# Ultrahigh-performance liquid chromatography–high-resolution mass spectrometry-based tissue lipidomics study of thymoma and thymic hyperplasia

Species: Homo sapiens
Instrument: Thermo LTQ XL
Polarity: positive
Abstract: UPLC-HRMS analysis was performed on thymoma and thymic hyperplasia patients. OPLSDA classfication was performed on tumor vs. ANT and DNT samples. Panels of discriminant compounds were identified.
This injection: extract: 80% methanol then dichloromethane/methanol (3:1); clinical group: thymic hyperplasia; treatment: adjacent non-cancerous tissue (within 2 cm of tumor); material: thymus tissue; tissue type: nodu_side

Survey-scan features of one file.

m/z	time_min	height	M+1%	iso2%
251.144	15.26	1.4e4	-	-
679.707	15.28	6.5e4	35	8
656.630	15.28	2.0e4	35	-
198.122	15.28	1.8e4	-	-
432.237	15.29	4.1e4	-	-
862.749	15.31	8.1e4	-	-
872.709	15.31	3.1e4	48	21
114.066	15.31	2.0e4	-	-
741.599	15.31	1.1e4	53	-
199.987	15.31	1.1e4	-	-
890.723	15.32	4.4e4	57	-
764.675	15.32	3.5e4	55	-
846.291	15.32	1.4e4	84	71
922.725	15.32	1.3e4	81	-
384.336	15.34	2.2e4	-	-
867.704	15.34	1.4e4	-	-
650.644	15.37	4.0e4	40	-
940.795	15.37	2.1e4	81	-
693.722	15.39	1.1e4	58	-
622.648	15.40	3.0e4	46	-
788.675	15.42	8.0e4	42	-
869.719	15.44	1.8e4	-	-
898.724	15.44	1.2e4	-	-
1054.803	15.44	1.1e4	-	-
830.662	15.45	4.0e4	47	13
843.729	15.45	2.6e4	52	-
909.713	15.48	1.3e4	-	-
819.647	15.48	1.1e4	51	-
895.735	15.50	4.9e4	-	-
842.722	15.50	2.5e4	-	-
838.749	15.50	1.8e4	56	-
522.559	15.51	4.8e4	23	-
533.525	15.51	3.5e4	29	-
864.765	15.53	9.9e4	45	-
944.826	15.53	2.7e4	68	32
911.708	15.53	1.9e4	65	-
578.622	15.55	2.7e4	42	-
896.738	15.55	2.6e4	-	-
750.659	15.55	2.2e4	49	-
921.750	15.55	1.9e4	55	25
920.818	15.55	1.6e4	-	-
116.143	15.58	5.8e4	-	-
199.988	15.58	1.1e4	-	-
840.707	15.59	6.5e4	44	-
250.956	15.61	2.5e4	-	-
407.332	15.63	4.4e4	-	-
427.389	15.63	1.4e4	-	-
920.769	15.64	5.0e4	74	19
866.722	15.64	4.9e4	47	-
130.159	15.64	2.1e4	-	-
122.096	15.64	2.0e4	-	-
913.666	15.64	1.9e4	69	-
897.692	15.64	1.7e4	80	-
858.730	15.64	1.6e4	-	-
636.664	15.64	1.2e4	37	-
740.676	15.66	2.1e4	45	-
922.309	15.66	1.3e4	61	-
103.131	15.67	4.9e4	-	-
384.366	15.67	1.2e4	-	-
743.614	15.67	1.2e4	63	-
712.645	15.69	1.1e5	34	7
384.337	15.69	2.7e4	-	-
800.747	15.69	2.4e4	-	-
662.679	15.69	1.7e4	27	-
776.674	15.69	1.1e4	45	-
920.309	15.71	2.2e4	85	-
898.753	15.71	2.0e4	-	-
943.813	15.71	1.6e4	-	-
867.783	15.72	2.6e4	-	-
221.060	15.72	2.3e4	-	-
913.725	15.72	1.2e4	-	-
785.604	15.74	2.4e4	44	-
436.341	15.74	1.8e4	-	-
801.750	15.74	1.6e4	28	-
338.331	15.74	1.5e4	37	-
792.707	15.75	1.1e5	45	11
769.630	15.75	2.8e4	53	-
1056.819	15.75	1.2e4	69	-
443.419	15.77	1.2e4	-	-
772.627	15.78	6.0e4	50	16
897.750	15.78	2.4e4	-	-
104.106	15.78	2.4e4	-	-
795.646	15.78	2.3e4	-	-
429.416	15.78	1.2e4	-	-
837.635	15.82	2.4e4	57	21
821.662	15.83	2.8e4	58	17
946.841	15.83	2.0e4	-	-
811.620	15.83	1.7e4	47	19
866.780	15.85	4.5e4	-	-
650.679	15.85	1.4e4	35	-
796.648	15.85	1.1e4	36	-
871.757	15.88	4.1e4	33	-
847.677	15.88	2.5e4	57	-
863.651	15.88	2.4e4	64	24
104.070	15.88	1.2e4	-	-
752.675	15.91	3.2e4	48	-
818.711	15.91	3.1e4	-	-
908.747	15.91	2.8e4	70	-
452.383	15.91	1.4e4	-	-
889.667	15.94	2.9e4	-	-
